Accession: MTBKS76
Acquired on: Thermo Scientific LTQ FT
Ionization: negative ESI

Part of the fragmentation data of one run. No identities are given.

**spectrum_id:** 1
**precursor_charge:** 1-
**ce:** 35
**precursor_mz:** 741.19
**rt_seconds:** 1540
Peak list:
254.95:0.07
270.99:0.20
299.91:1.00
301.08:0.51
302.07:0.09
325.00:0.04
343.08:0.20
355.36:0.05
373.15:0.06
465.15:0.04
475.01:0.22
547.11:0.06
573.10:0.04
591.09:0.40
592.07:0.09
595.01:0.06
609.01:0.68
610.12:0.18
693.65:0.04
694.84:0.08
722.93:0.11
724.06:0.05

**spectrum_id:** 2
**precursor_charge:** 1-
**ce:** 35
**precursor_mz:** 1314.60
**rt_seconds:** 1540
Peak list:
1266.30:0.36
1267.55:0.37
1268.37:1.00

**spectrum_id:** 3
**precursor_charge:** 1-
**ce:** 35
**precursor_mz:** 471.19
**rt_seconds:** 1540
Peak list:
142.84:0.03
160.98:0.03
220.98:0.32
277.12:0.03
288.81:0.02
305.31:0.02
306.05:0.41
306.98:0.05
340.95:0.03
349.94:0.08
350.69:0.03
390.77:0.03
402.00:0.04
402.91:0.11
403.81:0.03
411.90:0.02
412.83:0.07
425.00:1.00
426.23:0.16
426.94:0.16
427.97:0.02
452.30:0.04

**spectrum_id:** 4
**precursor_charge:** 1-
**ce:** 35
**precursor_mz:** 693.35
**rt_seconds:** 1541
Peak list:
365.20:0.02
407.31:0.05
529.25:1.00
530.25:0.27
531.33:0.03
571.28:0.22
572.36:0.07
583.28:0.02
599.44:0.03
675.24:0.02

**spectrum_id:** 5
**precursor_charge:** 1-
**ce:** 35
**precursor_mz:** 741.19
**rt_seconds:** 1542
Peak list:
254.95:0.10
270.94:0.23
271.94:0.06
299.03:0.08
300.00:1.00
300.99:0.57
302.02:0.04
343.10:0.13
344.03:0.05
475.07:0.18
476.02:0.07
547.06:0.08
573.04:0.06
591.03:0.47
592.08:0.16
608.45:0.04
609.05:0.89
610.04:0.17
672.50:0.06
694.91:0.10
723.09:0.16
724.21:0.05

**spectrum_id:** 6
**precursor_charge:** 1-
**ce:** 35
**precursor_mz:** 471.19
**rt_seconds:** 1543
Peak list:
161.03:0.10
206.87:0.03
219.12:0.04
220.86:0.33
228.96:0.04
283.15:0.03
306.12:0.81
307.18:0.17
312.48:0.03
321.10:0.03
349.94:0.08
351.04:0.04
379.87:0.06
380.92:0.03
402.67:0.15
414.75:0.04
424.06:0.14
425.02:1.00
426.10:0.28
427.01:0.21
452.07:0.05
453.01:0.07

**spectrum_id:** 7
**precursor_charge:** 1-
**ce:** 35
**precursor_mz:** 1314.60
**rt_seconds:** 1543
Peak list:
1266.26:0.32
1267.49:0.32
1268.31:1.00

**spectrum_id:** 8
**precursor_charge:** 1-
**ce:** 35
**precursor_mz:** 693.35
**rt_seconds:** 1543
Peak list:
365.17:0.03
407.29:0.05
529.26:1.00
530.22:0.29
531.34:0.03
555.18:0.02
571.31:0.22
572.26:0.09
583.19:0.03
599.35:0.04
675.28:0.02

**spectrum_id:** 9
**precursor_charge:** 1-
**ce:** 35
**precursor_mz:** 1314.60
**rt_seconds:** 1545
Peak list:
1266.30:0.24
1267.48:0.25
1268.32:1.00

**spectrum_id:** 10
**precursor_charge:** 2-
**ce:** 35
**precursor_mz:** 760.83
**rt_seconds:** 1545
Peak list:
714.80:0.40
737.57:1.00

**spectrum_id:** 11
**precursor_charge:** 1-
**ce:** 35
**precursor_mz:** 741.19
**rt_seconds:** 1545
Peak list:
255.14:0.10
270.98:0.24
299.08:0.19
299.97:1.00
300.98:0.60
302.06:0.07
325.10:0.05
343.01:0.14
475.00:0.27
476.02:0.08
532.97:0.08
547.13:0.10
573.15:0.06
591.07:0.44
592.19:0.12
609.04:0.78
610.00:0.25
693.10:0.07
694.53:0.30
716.35:0.10
723.04:0.15
724.14:0.08

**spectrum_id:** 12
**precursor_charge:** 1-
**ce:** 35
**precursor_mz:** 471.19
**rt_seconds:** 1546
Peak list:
136.69:0.03
220.95:0.31
282.89:0.03
290.53:0.02
306.02:1.00
307.15:0.16
328.56:0.02
333.42:0.02
349.82:0.13
350.94:0.04
364.90:0.04
379.94:0.02
382.10:0.02
383.84:0.02
401.60:0.05
402.68:0.08
424.27:0.15
425.08:0.57
426.22:0.08
427.00:0.21
438.44:0.02
452.92:0.02

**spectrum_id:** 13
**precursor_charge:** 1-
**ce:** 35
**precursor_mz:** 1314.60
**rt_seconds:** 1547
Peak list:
1266.33:0.11
1267.80:0.27
1268.43:1.00

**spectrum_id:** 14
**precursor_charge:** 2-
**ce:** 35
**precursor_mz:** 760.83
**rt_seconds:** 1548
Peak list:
714.83:0.41
737.57:1.00

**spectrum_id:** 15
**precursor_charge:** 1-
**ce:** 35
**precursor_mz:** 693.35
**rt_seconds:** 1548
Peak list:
365.26:0.03
407.24:0.04
529.30:1.00
530.26:0.34
531.23:0.05
555.24:0.05
571.22:0.21
572.24:0.07
583.26:0.03
599.36:0.03
600.39:0.02
675.28:0.02

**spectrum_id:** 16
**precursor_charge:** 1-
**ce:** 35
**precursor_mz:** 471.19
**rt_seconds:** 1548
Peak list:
220.78:0.24
273.24:0.03
277.14:0.08
283.39:0.04
306.05:1.00
307.08:0.16
333.90:0.03
349.90:0.13
364.71:0.04
380.03:0.08
380.87:0.05
402.03:0.06
402.92:0.09
403.90:0.05
411.72:0.03
412.86:0.10
424.98:0.49
425.95:0.14
426.94:0.31
432.03:0.03
447.14:0.04
453.28:0.08

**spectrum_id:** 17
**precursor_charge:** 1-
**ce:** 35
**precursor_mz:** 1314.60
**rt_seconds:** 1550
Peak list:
1266.31:0.03
1268.27:1.00

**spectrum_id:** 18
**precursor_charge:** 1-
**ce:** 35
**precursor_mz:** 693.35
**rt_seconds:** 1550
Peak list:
365.32:0.03
407.25:0.07
408.26:0.02
529.26:1.00
530.21:0.30
531.19:0.06
555.24:0.04
571.24:0.21
572.33:0.08
583.22:0.04
599.26:0.05

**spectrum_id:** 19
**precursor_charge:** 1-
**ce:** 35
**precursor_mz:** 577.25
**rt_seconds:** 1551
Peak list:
178.99:0.21
221.08:0.06
250.61:0.04
322.98:0.09
340.88:1.00
341.88:0.04
424.60:0.02
486.94:0.02
507.97:0.05
508.97:0.05
510.00:0.03
529.62:0.04
530.71:0.14
531.86:0.07
532.76:0.03

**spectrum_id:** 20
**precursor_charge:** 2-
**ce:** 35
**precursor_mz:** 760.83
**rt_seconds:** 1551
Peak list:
693.00:0.02
713.52:0.04
714.82:0.34
737.61:1.00

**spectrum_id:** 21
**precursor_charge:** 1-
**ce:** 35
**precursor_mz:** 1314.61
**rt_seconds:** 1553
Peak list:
1268.29:1.00

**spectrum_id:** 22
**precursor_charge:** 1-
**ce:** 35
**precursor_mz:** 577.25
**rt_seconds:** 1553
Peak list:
178.92:0.19
221.00:0.07
250.63:0.05
280.73:0.03
323.02:0.10
340.84:1.00
341.96:0.06
354.59:0.02
415.27:0.02
507.87:0.05
508.60:0.06
509.81:0.05
529.14:0.03
529.93:0.05
530.81:0.12
531.86:0.07
532.97:0.03
558.25:0.03
559.60:0.04

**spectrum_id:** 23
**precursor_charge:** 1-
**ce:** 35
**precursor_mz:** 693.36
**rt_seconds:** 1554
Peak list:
365.20:0.02
407.22:0.06
449.22:0.02
529.24:1.00
530.20:0.28
531.34:0.06
555.38:0.03
571.28:0.24
572.41:0.06
583.21:0.03
599.28:0.07
600.33:0.02
669.09:0.02
675.25:0.03

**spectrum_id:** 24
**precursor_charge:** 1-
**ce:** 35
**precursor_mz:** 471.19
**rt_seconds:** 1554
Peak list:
219.05:0.04
220.38:0.04
221.02:0.11
277.12:0.07
306.16:1.00
307.22:0.07
334.87:0.05
349.81:0.09
380.56:0.05
384.83:0.05
386.02:0.05
401.68:0.05
402.96:0.16
403.91:0.05
412.76:0.04
423.96:0.09
424.75:0.33
425.65:0.16
427.02:0.41
427.97:0.04
451.69:0.04
452.88:0.10

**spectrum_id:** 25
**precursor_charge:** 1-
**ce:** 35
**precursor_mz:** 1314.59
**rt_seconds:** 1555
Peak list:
1268.28:1.00

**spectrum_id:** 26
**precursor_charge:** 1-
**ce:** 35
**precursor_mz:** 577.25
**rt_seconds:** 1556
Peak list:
178.87:0.16
221.10:0.11
250.67:0.06
281.05:0.05
310.27:0.03
322.92:0.03
340.80:1.00
341.91:0.05
357.32:0.05
440.80:0.05
464.86:0.04
507.46:0.06
508.71:0.08
517.88:0.03
518.87:0.03
529.40:0.04
530.40:0.08
531.14:0.05
531.98:0.09
532.82:0.03
544.15:0.03
557.74:0.05

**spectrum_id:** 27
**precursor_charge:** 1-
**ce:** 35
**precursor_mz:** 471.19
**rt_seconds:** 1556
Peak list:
137.08:0.03
220.89:0.33
282.88:0.06
306.13:1.00
307.18:0.19
334.98:0.03
350.03:0.14
352.42:0.05
380.03:0.08
381.73:0.06
384.20:0.03
388.61:0.04
401.92:0.06
402.70:0.11
403.78:0.06
411.98:0.04
412.85:0.07
424.75:0.27
425.80:0.10
427.00:0.27
452.32:0.05
453.16:0.05

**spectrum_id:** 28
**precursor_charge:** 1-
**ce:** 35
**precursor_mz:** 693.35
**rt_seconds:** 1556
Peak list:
407.32:0.04
449.26:0.04
471.11:0.03
529.26:1.00
530.23:0.33
531.28:0.03
555.11:0.04
571.25:0.20
572.28:0.07
583.37:0.02
599.31:0.10
600.31:0.02
645.70:0.03
646.57:0.03
648.12:0.02
675.19:0.02

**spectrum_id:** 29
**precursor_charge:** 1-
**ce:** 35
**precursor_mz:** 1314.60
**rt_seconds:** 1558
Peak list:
1268.33:1.00

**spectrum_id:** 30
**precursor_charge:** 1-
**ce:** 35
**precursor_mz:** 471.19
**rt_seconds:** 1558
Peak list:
160.97:0.07
207.05:0.04
220.66:0.35
277.04:0.14
306.07:1.00
307.19:0.14
333.67:0.04
349.75:0.10
380.50:0.03
383.82:0.03
402.14:0.14
402.95:0.06
403.72:0.04
411.84:0.05
413.78:0.03
424.19:0.08
424.84:0.22
425.85:0.11
426.91:0.30
429.46:0.04
453.93:0.03
461.38:0.04

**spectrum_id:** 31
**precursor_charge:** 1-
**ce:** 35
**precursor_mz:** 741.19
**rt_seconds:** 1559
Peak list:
254.96:0.11
270.98:0.20
271.97:0.05
273.02:0.08
299.12:0.08
299.98:1.00
300.97:0.65
302.03:0.05
325.02:0.06
342.99:0.20
344.22:0.04
354.96:0.05
475.05:0.22
476.10:0.05
547.09:0.07
573.20:0.08
591.14:0.49
592.22:0.11
609.04:0.84
610.02:0.19
723.08:0.13
724.08:0.05

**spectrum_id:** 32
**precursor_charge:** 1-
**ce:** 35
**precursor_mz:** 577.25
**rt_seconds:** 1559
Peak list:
178.93:0.16
221.07:0.07
340.85:1.00
341.86:0.06
441.74:0.04
447.02:0.03
492.84:0.06
495.28:0.03
507.44:0.05
508.71:0.15
509.89:0.08
518.32:0.04
519.81:0.04
529.74:0.11
530.78:0.22
531.90:0.19
532.71:0.08
540.30:0.04
546.37:0.04
553.98:0.03
558.18:0.03
575.35:0.04

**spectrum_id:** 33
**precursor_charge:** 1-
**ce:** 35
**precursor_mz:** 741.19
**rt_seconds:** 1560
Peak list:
254.97:0.17
271.05:0.23
271.95:0.03
273.10:0.06
298.93:0.07
300.03:1.00
301.07:0.59
301.99:0.07
325.07:0.06
343.02:0.19
344.02:0.03
373.06:0.04
465.10:0.05
475.11:0.18
476.12:0.04
547.10:0.08
591.06:0.43
592.06:0.20
609.03:0.90
610.00:0.25
723.08:0.10
723.94:0.04

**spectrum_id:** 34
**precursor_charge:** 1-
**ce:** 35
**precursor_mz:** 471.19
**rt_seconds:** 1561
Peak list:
161.00:0.11
219.10:0.04
220.91:0.87
263.18:0.03
277.06:0.15
306.18:1.00
307.24:0.17
329.94:0.03
349.76:0.07
380.13:0.04
391.73:0.05
401.80:0.10
402.76:0.16
403.84:0.11
411.70:0.03
412.96:0.06
414.06:0.04
423.83:0.06
424.79:0.29
425.91:0.18
426.94:0.29
453.05:0.05

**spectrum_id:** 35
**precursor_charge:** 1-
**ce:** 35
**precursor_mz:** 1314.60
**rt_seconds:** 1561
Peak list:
1268.34:1.00

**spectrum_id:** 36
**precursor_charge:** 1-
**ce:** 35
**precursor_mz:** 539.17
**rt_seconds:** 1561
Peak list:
168.99:0.03
186.85:0.07
198.77:0.08
228.86:0.12
288.73:1.00
341.23:0.05
348.83:0.05
402.33:0.04
403.05:0.05
469.95:0.08
470.83:0.09
471.68:0.03
482.85:0.06
489.86:0.03
491.79:0.11
492.76:0.10
493.82:0.07
494.84:0.35
495.61:0.04
496.51:0.04
521.19:0.03
522.36:0.04

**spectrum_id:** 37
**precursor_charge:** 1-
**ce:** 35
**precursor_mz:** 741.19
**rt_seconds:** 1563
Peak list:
255.02:0.06
271.00:0.21
273.17:0.04
300.00:1.00
301.00:0.60
302.09:0.05
342.90:0.19
344.02:0.04
355.00:0.04
373.01:0.05
465.20:0.05
475.01:0.18
475.93:0.05
547.23:0.05
573.17:0.04
591.02:0.48
592.20:0.15
609.09:0.79
610.11:0.26
697.09:0.05
723.15:0.15
724.18:0.04

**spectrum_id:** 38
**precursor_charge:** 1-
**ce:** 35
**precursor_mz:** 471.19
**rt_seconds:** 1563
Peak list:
148.87:0.05
160.90:0.25
220.34:0.14
220.97:1.00
263.38:0.05
277.08:0.11
282.82:0.04
306.08:0.59
354.01:0.04
380.87:0.06
401.64:0.07
402.96:0.12
403.78:0.05
412.65:0.04
414.84:0.04
423.70:0.08
424.87:0.38
425.87:0.24
426.92:0.29
428.06:0.05
434.85:0.08
444.51:0.04

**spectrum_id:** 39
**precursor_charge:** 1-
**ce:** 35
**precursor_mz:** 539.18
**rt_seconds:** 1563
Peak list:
156.77:0.03
168.97:0.04
186.88:0.05
198.93:0.15
228.71:0.11
271.03:0.04
288.28:0.15
288.93:1.00
318.94:0.04
375.13:0.03
469.87:0.04
470.93:0.08
471.84:0.05
480.77:0.10
482.88:0.04
491.30:0.04
492.34:0.10
493.20:0.11
493.98:0.08
494.81:0.24
496.81:0.03
520.64:0.08

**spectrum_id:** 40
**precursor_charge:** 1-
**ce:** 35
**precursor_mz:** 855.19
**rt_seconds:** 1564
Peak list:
368.15:0.10
381.30:0.10
382.53:0.10
415.10:0.12
542.31:0.17
634.30:0.12
679.12:0.11
706.25:0.15
720.18:0.12
726.16:0.14
741.05:0.63
742.13:0.21
773.14:0.11
785.54:0.19
786.44:0.12
787.29:0.10
807.11:0.72
808.15:0.90
809.10:1.00
809.95:0.15
835.03:0.23
838.19:0.16

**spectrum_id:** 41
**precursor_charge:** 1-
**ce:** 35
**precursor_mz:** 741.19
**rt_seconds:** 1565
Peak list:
229.11:0.05
255.05:0.13
271.02:0.23
271.98:0.05
272.91:0.03
299.19:0.09
299.94:1.00
300.92:0.61
302.10:0.04
325.04:0.07
342.94:0.23
373.22:0.04
464.97:0.05
475.10:0.23
476.10:0.05
547.08:0.09
573.30:0.07
591.15:0.54
592.07:0.17
609.08:0.89
610.10:0.21
723.05:0.13

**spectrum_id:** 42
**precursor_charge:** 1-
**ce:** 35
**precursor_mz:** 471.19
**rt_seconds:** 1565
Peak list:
160.94:0.18
219.21:0.05
220.90:1.00
262.99:0.03
277.08:0.07
306.20:0.24
307.20:0.04
328.79:0.03
333.90:0.04
340.76:0.03
364.63:0.03
380.09:0.08
383.87:0.03
401.75:0.04
402.74:0.14
403.98:0.04
423.92:0.07
424.83:0.28
426.06:0.21
426.95:0.21
428.10:0.07
454.13:0.03

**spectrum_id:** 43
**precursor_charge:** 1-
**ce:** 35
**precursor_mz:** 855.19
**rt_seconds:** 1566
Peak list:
485.23:0.09
631.59:0.08
638.33:0.07
719.64:0.13
741.19:0.64
751.12:0.07
765.53:0.07
785.42:0.14
786.25:0.10
787.11:0.19
791.12:0.06
802.86:0.08
806.92:1.00
807.88:0.42
808.69:0.42
809.32:0.45
810.44:0.08
811.48:0.09
825.36:0.07
836.50:0.10
838.34:0.08
844.00:0.06

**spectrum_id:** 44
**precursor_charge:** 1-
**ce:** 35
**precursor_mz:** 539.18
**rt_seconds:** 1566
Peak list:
156.74:0.02
168.94:0.08
186.42:0.04
198.87:0.10
228.92:0.07
259.09:0.02
288.75:1.00
316.64:0.03
469.92:0.03
470.91:0.04
471.89:0.02
480.25:0.05
491.61:0.06
492.70:0.14
493.82:0.09
494.96:0.21
496.92:0.02
519.32:0.04
520.24:0.02
520.87:0.02
522.16:0.03

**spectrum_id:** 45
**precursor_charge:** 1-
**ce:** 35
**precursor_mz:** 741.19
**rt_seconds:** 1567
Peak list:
255.12:0.11
271.08:0.23
271.95:0.04
273.07:0.07
299.09:0.11
299.97:0.97
300.96:0.75
302.05:0.06
325.01:0.04
343.03:0.22
355.00:0.04
474.93:0.23
476.03:0.04
547.06:0.08
573.08:0.06
591.14:0.50
592.20:0.12
595.23:0.04
609.07:1.00
610.16:0.19
723.05:0.13
724.12:0.05

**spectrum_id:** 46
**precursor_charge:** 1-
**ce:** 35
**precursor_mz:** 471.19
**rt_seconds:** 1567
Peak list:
148.91:0.03
160.96:0.12
191.48:0.02
220.75:1.00
263.09:0.07
277.14:0.03
306.17:0.06
380.18:0.03
385.24:0.03
388.10:0.03
401.99:0.03
402.80:0.11
403.80:0.03
410.10:0.02
413.00:0.06
423.61:0.05
424.82:0.25
425.91:0.12
426.85:0.20
433.42:0.02
448.39:0.03
452.94:0.03

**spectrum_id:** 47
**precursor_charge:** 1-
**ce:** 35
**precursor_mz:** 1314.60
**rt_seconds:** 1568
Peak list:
1268.33:1.00

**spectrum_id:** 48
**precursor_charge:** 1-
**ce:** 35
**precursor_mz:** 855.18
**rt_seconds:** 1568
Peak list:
484.09:0.07
582.56:0.07
586.13:0.07
698.58:0.10
718.25:0.09
741.19:0.39
742.26:0.07
749.82:0.08
762.97:0.12
764.00:0.18
765.00:0.11
766.81:0.11
781.02:0.07
784.10:0.07
786.24:0.07
793.34:0.07
795.99:0.09
806.94:1.00
808.47:0.71
809.27:0.50
810.18:0.26
811.01:0.13

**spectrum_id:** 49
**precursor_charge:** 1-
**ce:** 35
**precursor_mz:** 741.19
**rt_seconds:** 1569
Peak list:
229.05:0.05
255.11:0.10
271.02:0.22
273.07:0.03
299.83:1.00
300.91:0.59
302.04:0.05
324.93:0.05
343.03:0.20
355.13:0.03
373.03:0.04
464.89:0.03
475.05:0.30
476.06:0.05
547.17:0.06
573.09:0.06
591.05:0.52
592.21:0.11
609.04:0.98
610.11:0.25
723.01:0.11
724.13:0.06

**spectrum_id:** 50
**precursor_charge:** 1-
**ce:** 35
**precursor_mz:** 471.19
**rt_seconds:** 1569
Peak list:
160.98:0.10
220.82:1.00
263.18:0.06
277.07:0.06
282.90:0.02
305.96:0.06
307.15:0.03
380.99:0.02
382.08:0.02
401.88:0.02
402.85:0.06
404.03:0.03
412.65:0.03
424.61:0.26
425.85:0.08
426.91:0.13
428.03:0.04
453.21:0.04

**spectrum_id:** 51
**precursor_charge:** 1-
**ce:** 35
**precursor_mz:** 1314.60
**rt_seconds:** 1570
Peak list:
1268.31:1.00

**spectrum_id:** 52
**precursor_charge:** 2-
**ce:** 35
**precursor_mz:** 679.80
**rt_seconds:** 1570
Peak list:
656.61:1.00
657.99:0.04
658.81:0.04
1106.35:0.03
1136.19:0.03
1268.34:0.40
1269.30:0.25
1313.97:0.14
1314.97:0.06

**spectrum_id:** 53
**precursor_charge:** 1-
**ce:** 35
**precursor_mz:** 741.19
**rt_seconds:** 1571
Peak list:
228.90:0.03
254.99:0.08
271.00:0.18
272.03:0.03
273.07:0.06
299.95:1.00
300.92:0.58
302.02:0.05
324.97:0.03
342.91:0.21
355.03:0.04
373.11:0.06
465.06:0.04
475.02:0.20
476.04:0.06
547.07:0.05
590.99:0.38
592.09:0.13
609.03:0.74
610.04:0.21
723.03:0.10
723.95:0.04

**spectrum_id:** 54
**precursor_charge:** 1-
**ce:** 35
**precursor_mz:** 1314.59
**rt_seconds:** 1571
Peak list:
1268.26:1.00

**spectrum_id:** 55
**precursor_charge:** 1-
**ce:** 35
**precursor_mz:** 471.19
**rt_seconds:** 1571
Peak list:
148.95:0.04
160.95:0.22
220.84:1.00
263.09:0.03
277.02:0.03
306.22:0.04
402.76:0.03
403.81:0.03
411.48:0.03
412.85:0.04
424.80:0.25
425.97:0.06
426.78:0.10

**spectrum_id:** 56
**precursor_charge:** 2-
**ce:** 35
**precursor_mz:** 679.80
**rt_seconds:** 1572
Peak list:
656.64:1.00
657.91:0.05
659.63:0.02
1136.24:0.02
1268.35:0.44
1269.37:0.22
1313.98:0.13
1315.06:0.05

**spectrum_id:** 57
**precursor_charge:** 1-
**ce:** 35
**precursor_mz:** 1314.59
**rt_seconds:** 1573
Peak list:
1268.30:1.00

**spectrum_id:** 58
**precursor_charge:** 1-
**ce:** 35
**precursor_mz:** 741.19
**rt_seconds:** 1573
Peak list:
228.85:0.03
255.00:0.11
271.08:0.21
272.28:0.04
273.08:0.04
299.21:0.10
300.05:1.00
301.00:0.60
302.14:0.06
325.08:0.07
343.02:0.21
373.11:0.05
475.09:0.22
476.10:0.06
547.19:0.04
573.05:0.05
591.12:0.50
592.08:0.10
609.12:0.85
610.11:0.27
723.05:0.13
724.17:0.06

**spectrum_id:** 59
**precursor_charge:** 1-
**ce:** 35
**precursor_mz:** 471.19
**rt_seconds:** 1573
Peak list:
160.99:0.25
220.93:1.00
247.86:0.03
262.93:0.07
277.00:0.05
305.14:0.06
306.02:0.04
307.01:0.04
308.33:0.03
310.06:0.03
330.92:0.03
364.83:0.03
401.77:0.04
402.80:0.12
407.02:0.04
413.06:0.04
424.16:0.11
424.86:0.32
425.91:0.14
426.74:0.10
427.45:0.04
453.14:0.03

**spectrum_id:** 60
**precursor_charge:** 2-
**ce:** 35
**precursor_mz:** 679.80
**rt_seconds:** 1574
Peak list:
656.65:1.00
657.96:0.05
658.95:0.03
1136.27:0.02
1268.26:0.42
1269.25:0.18
1313.45:0.03
1314.07:0.12
1315.00:0.05

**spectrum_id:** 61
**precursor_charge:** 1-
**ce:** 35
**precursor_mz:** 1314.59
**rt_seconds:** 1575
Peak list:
1268.24:1.00

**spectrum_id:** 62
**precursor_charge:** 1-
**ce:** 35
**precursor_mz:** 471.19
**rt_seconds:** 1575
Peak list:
147.04:0.02
148.94:0.02
160.93:0.16
220.88:1.00
263.01:0.05
264.13:0.03
277.06:0.06
283.04:0.02
306.06:0.05
364.90:0.03
401.58:0.02
402.88:0.09
403.89:0.03
410.93:0.03
412.82:0.03
414.36:0.02
423.99:0.05
424.84:0.25
426.16:0.06
426.87:0.07
427.86:0.02

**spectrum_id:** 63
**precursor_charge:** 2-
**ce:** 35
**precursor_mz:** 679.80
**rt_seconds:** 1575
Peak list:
656.67:1.00
657.96:0.05
658.80:0.02
659.74:0.03
1106.23:0.03
1136.24:0.03
1268.27:0.44
1269.34:0.22
1314.46:0.16
